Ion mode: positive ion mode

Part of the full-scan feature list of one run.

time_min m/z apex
17.51 741.869 2.2e1
17.51 809.865 1.8e1
17.51 103.961 1.4e1
17.52 550.533 5.1e1
17.52 574.523 3.6e1
17.52 734.783 2.9e1
17.52 484.470 1.7e1
17.52 544.474 1.5e1
17.52 339.342 1.2e1
17.53 536.514 4.7e1
17.53 526.538 4.2e1
17.53 607.600 3.7e1
17.53 686.649 3.5e1
17.53 617.570 3.1e1
17.53 714.685 3.0e1
17.53 573.506 2.3e1
17.53 698.660 2.1e1
17.53 643.604 2.1e1
17.53 533.484 2.0e1
17.53 712.680 2.0e1
17.53 518.471 1.6e1
17.53 721.570 1.2e1
17.54 688.669 4.9e1
17.54 574.532 4.7e1
17.54 581.582 3.9e1
17.54 584.597 3.7e1
17.54 534.501 3.7e1
17.54 551.528 3.7e1
17.54 603.556 3.4e1
17.54 663.646 3.4e1
17.54 577.548 3.2e1
17.54 718.726 2.8e1
17.54 728.701 2.6e1
17.54 547.491 2.2e1
17.54 730.708 2.2e1
17.54 505.447 1.4e1
17.55 621.613 4.6e1
17.55 522.504 4.0e1
17.55 182.192 3.8e1
17.55 585.501 2.7e1
17.55 217.106 2.6e1
17.55 671.627 1.8e1
17.55 359.236 1.6e1
17.55 665.520 1.5e1
17.55 124.088 1.4e1
17.55 553.544 3.9e1
17.55 651.660 3.4e1
17.55 537.522 2.9e1
17.55 326.881 2.4e1
17.55 521.480 2.4e1
17.55 546.489 2.3e1
17.55 559.491 2.2e1
17.56 510.505 4.1e1
17.56 702.687 3.5e1
17.56 642.603 3.4e1
17.56 567.571 3.4e1
17.56 623.432 3.3e1
17.56 587.535 2.0e1
17.56 170.100 1.8e1
17.56 722.416 1.4e1
17.57 554.556 4.5e1
17.57 548.510 4.1e1
17.57 647.635 3.4e1
17.57 628.589 3.0e1
17.57 589.537 3.0e1
17.57 625.650 3.0e1
17.57 558.492 2.5e1
17.57 494.474 2.0e1
17.58 690.690 4.6e1
17.58 566.898 4.3e1
17.58 663.667 3.5e1
17.58 583.595 2.7e1
17.58 535.499 2.3e1
17.58 331.218 1.0e1
17.59 638.658 4.8e1
17.59 588.538 4.4e1
17.59 656.612 4.1e1
17.59 508.929 2.9e1
17.59 716.702 2.8e1
17.59 506.472 2.5e1
17.59 569.587 2.4e1
17.59 527.546 2.1e1
17.59 569.853 1.8e1
17.59 514.543 1.3e1
17.60 413.272 3.9e1
17.60 100.112 3.7e1
17.60 186.149 3.4e1
17.60 443.323 2.7e1
17.60 442.302 2.2e1
17.60 645.610 1.9e1
17.60 728.695 1.4e1
17.61 105.957 5.0e1
17.61 102.128 3.5e1
17.61 112.087 2.6e1
17.61 572.518 2.6e1
17.61 145.988 2.4e1
17.61 722.433 1.8e1
17.61 612.650 1.7e1
17.61 105.954 4.2e1
17.61 1222.744 2.8e1
17.61 732.719 2.4e1
17.62 568.579 4.3e1
17.62 649.647 3.5e1
17.62 679.673 3.0e1
17.62 909.789 2.7e1
17.62 537.507 2.6e1
17.62 197.973 2.0e1
17.63 401.938 5.1e1
17.63 782.192 3.5e1
17.63 640.590 3.4e1
17.63 625.642 2.6e1
17.63 1249.721 2.2e1
17.63 508.489 2.1e1
17.63 1106.703 2.0e1
17.63 834.733 1.7e1
17.63 864.776 1.5e1
17.64 1022.655 5.0e1
17.64 603.555 3.9e1
17.64 945.825 3.8e1
17.64 677.652 3.3e1
17.64 841.783 3.0e1
17.64 696.637 1.5e1
17.65 540.543 3.8e1
17.65 560.510 3.4e1
17.65 1023.676 2.5e1
17.65 686.660 2.4e1
17.65 1181.725 2.1e1
17.65 673.638 2.0e1
17.65 668.595 1.5e1
17.66 616.584 5.1e1
17.66 1210.727 3.6e1
17.66 1346.706 2.7e1
17.66 555.560 2.5e1
17.66 567.884 1.7e1
17.66 653.675 1.7e1
17.66 1178.761 4.5e1
17.66 658.624 4.1e1
17.66 1142.719 3.9e1
17.66 661.633 2.9e1
17.66 530.833 2.7e1
17.66 705.826 2.1e1
17.66 886.756 1.8e1
17.67 537.904 5.2e1
17.67 676.660 4.9e1
17.67 588.556 4.5e1
17.67 680.692 3.4e1
17.67 530.839 3.1e1
17.67 1414.685 2.5e1
17.67 1279.701 2.0e1
17.67 643.595 1.9e1
17.67 1136.743 1.8e1
17.68 938.765 5.1e1
17.68 877.849 5.1e1
17.68 1246.752 5.0e1
17.68 1074.731 3.8e1
17.68 628.571 3.6e1
17.68 692.693 3.6e1
17.68 1314.727 3.4e1
17.68 587.524 2.6e1
17.68 1382.718 2.5e1
17.68 1450.733 2.5e1
17.68 1217.789 2.3e1
17.68 598.824 2.3e1
17.68 1586.705 1.9e1
17.68 822.965 1.6e1
17.69 562.534 4.2e1
17.69 661.643 3.1e1
17.69 597.618 3.1e1
17.69 520.491 2.5e1
17.69 569.585 2.4e1
17.69 511.496 2.0e1
17.69 1294.720 1.2e1
17.70 1013.811 4.3e1
17.70 413.267 3.6e1
17.70 1314.747 3.5e1
17.70 1149.788 3.2e1
17.70 1421.791 2.5e1
17.70 431.922 2.5e1
17.70 902.729 1.7e1
17.71 1217.772 3.2e1
17.71 771.860 2.6e1
17.71 1285.789 2.6e1
17.71 773.814 2.6e1
17.71 689.685 2.5e1
17.71 1043.801 2.1e1
17.71 818.782 2.0e1
17.71 1126.770 1.9e1
17.71 1158.725 1.7e1
17.72 678.683 4.7e1
17.72 1221.753 3.6e1
17.72 704.696 3.4e1
17.72 526.533 2.9e1
17.72 1045.752 2.8e1
17.72 654.594 2.8e1
17.72 601.540 2.5e1
17.72 547.497 2.2e1
17.72 523.495 2.1e1
17.72 518.472 1.7e1
17.72 582.859 1.5e1
17.72 1522.669 1.3e1
17.72 1006.757 4.5e1
17.72 1081.809 3.7e1
17.72 565.549 3.2e1
17.72 633.609 3.2e1
17.72 553.552 2.8e1
17.72 659.629 2.7e1
17.72 573.508 2.3e1
17.72 977.784 2.1e1
17.72 712.896 2.0e1
17.72 639.664 1.9e1
17.72 597.510 1.8e1
17.72 498.505 1.7e1
17.73 614.559 3.6e1
17.73 589.545 3.1e1
17.73 1210.716 3.1e1
17.73 1222.737 2.7e1
17.73 294.941 2.2e1
17.73 626.554 2.1e1
17.74 660.634 5.1e1
17.74 574.526 3.6e1
17.74 841.798 2.3e1
17.74 533.476 2.2e1
17.74 715.679 2.1e1
17.75 1022.639 4.8e1
17.75 215.124 3.2e1
17.75 716.698 2.9e1
17.75 617.580 2.9e1
17.75 539.534 2.6e1
17.75 583.603 2.4e1
17.76 540.548 4.7e1
17.76 605.569 4.0e1
17.76 686.652 3.5e1
17.76 510.499 3.1e1
17.76 546.508 2.3e1
17.76 447.903 2.0e1
17.76 854.814 1.7e1
17.76 735.783 1.6e1
17.76 227.956 1.5e1
17.76 719.554 1.3e1
17.77 692.705 3.7e1
17.77 229.143 3.4e1
17.77 586.524 2.8e1
17.77 613.531 2.6e1
17.77 520.480 2.6e1
17.77 544.483 2.2e1
17.77 1422.810 1.7e1
17.77 593.571 5.1e1
17.77 621.615 4.6e1
17.77 673.893 4.6e1
17.77 548.515 4.4e1
17.77 688.674 4.3e1
17.77 690.682 4.1e1
17.77 642.591 3.9e1
17.77 560.519 3.7e1
17.77 670.632 3.3e1
17.77 326.885 2.5e1
17.77 644.904 1.8e1
17.78 674.646 4.3e1
17.78 569.853 1.5e1
17.79 635.622 3.0e1
17.80 527.855 1.6e1
17.81 651.665 4.2e1
17.81 663.660 3.5e1
17.82 404.802 4.7e1
17.83 117.961 5.0e1
17.83 102.509 4.3e1
17.83 137.969 4.3e1
17.83 158.004 2.7e1
17.84 391.788 3.6e1
17.84 283.917 2.4e1
17.84 163.989 2.1e1
17.86 124.958 3.6e1
17.87 458.731 3.3e1
17.87 139.470 2.0e1
17.88 249.917 2.9e1
17.88 546.643 2.2e1
17.88 346.797 1.4e1
17.88 397.743 4.4e1
17.88 413.747 3.6e1
17.88 412.742 3.5e1
17.88 174.956 2.7e1
17.88 374.785 2.4e1
17.88 430.752 2.4e1
17.89 172.957 5.1e1
17.89 131.933 4.7e1
17.89 217.863 3.8e1
17.89 212.883 2.7e1
17.89 293.857 1.9e1
17.89 166.989 1.4e1
17.89 556.692 9.1e0
17.90 172.960 5.0e1
17.90 530.661 2.3e1
17.90 442.758 1.3e1
17.91 109.021 1.6e1
17.91 426.777 1.6e1
17.91 520.698 1.5e1
17.91 195.996 1.2e1
17.92 262.862 2.2e1
17.92 301.891 2.2e1
17.92 108.966 1.5e1
17.93 408.787 4.1e1
17.93 158.004 1.9e1
17.93 273.892 1.2e1
17.94 140.960 4.2e1
17.94 110.518 3.7e1
17.94 304.888 3.5e1
17.94 137.992 1.8e1
17.94 263.859 1.6e1
17.94 142.964 5.0e1
17.94 156.970 4.6e1
17.94 287.888 2.8e1
17.94 127.458 1.7e1
17.94 148.971 1.1e1
17.95 644.614 1.0e1
17.96 184.974 3.1e1
17.96 405.794 2.7e1
17.96 578.657 1.8e1
17.97 572.684 1.6e1
17.97 125.473 1.5e1
17.98 223.913 2.3e1
17.98 112.514 1.2e1
17.99 153.001 2.7e1
17.99 451.786 1.8e1
17.99 225.895 1.7e1
17.99 144.983 2.6e1
17.99 408.794 2.3e1
17.99 235.946 1.9e1
17.99 576.660 1.8e1
17.99 538.709 1.4e1
17.99 145.985 1.1e1
18.00 309.843 2.7e1
18.00 236.950 2.5e1
18.00 484.779 1.3e1
18.00 186.425 1.3e1
18.00 269.905 1.1e1
18.01 414.745 5.0e1
18.01 310.853 4.5e1
18.01 338.844 4.3e1
18.01 146.975 2.5e1
18.01 455.759 2.4e1
18.01 127.966 1.6e1
18.01 459.749 1.5e1
18.01 335.884 1.2e1
18.01 384.842 1.2e1
18.02 110.520 2.3e1
18.02 185.920 2.0e1
18.02 607.652 1.7e1
18.02 152.997 1.4e1
18.02 246.410 1.3e1
18.02 172.957 1.2e1
18.03 303.885 3.4e1
18.03 134.476 1.7e1
18.04 185.962 3.8e1
18.04 126.962 2.6e1
18.05 195.920 1.7e1
18.05 500.772 1.3e1
18.05 467.758 9.1e0
18.05 122.967 9.1e0
18.05 236.944 2.3e1
18.05 140.958 2.0e1
18.05 125.470 1.7e1
18.05 311.861 1.2e1
18.05 425.790 1.0e1
18.06 387.817 1.7e1
18.06 136.463 1.2e1
18.07 169.982 4.1e1
18.07 133.971 2.3e1
18.07 459.719 1.0e1
18.07 148.474 1.0e1
18.08 223.908 2.5e1
18.08 412.766 1.8e1
18.08 503.757 1.2e1
18.09 165.449 4.4e1
18.09 275.889 3.3e1
18.09 260.883 2.1e1
18.09 332.877 1.6e1
18.09 562.670 1.0e1
18.09 194.926 1.0e1
18.09 148.973 9.1e0
18.10 361.801 1.1e1
18.10 166.454 1.0e1
18.10 293.851 5.1e1
18.10 241.888 3.7e1
18.10 410.776 3.0e1
18.10 223.913 2.1e1
18.11 165.949 1.0e1
18.11 225.899 9.7e0
18.12 259.888 2.7e1
18.12 144.985 2.1e1
18.12 129.959 1.2e1
18.12 345.806 1.0e1
18.13 248.865 1.0e1
18.14 412.751 1.6e1
18.15 453.784 1.7e1
18.15 125.468 1.4e1
18.15 301.836 9.8e0
18.16 363.795 3.1e1
18.16 408.789 2.7e1
18.16 230.893 1.8e1
18.16 117.933 1.5e1
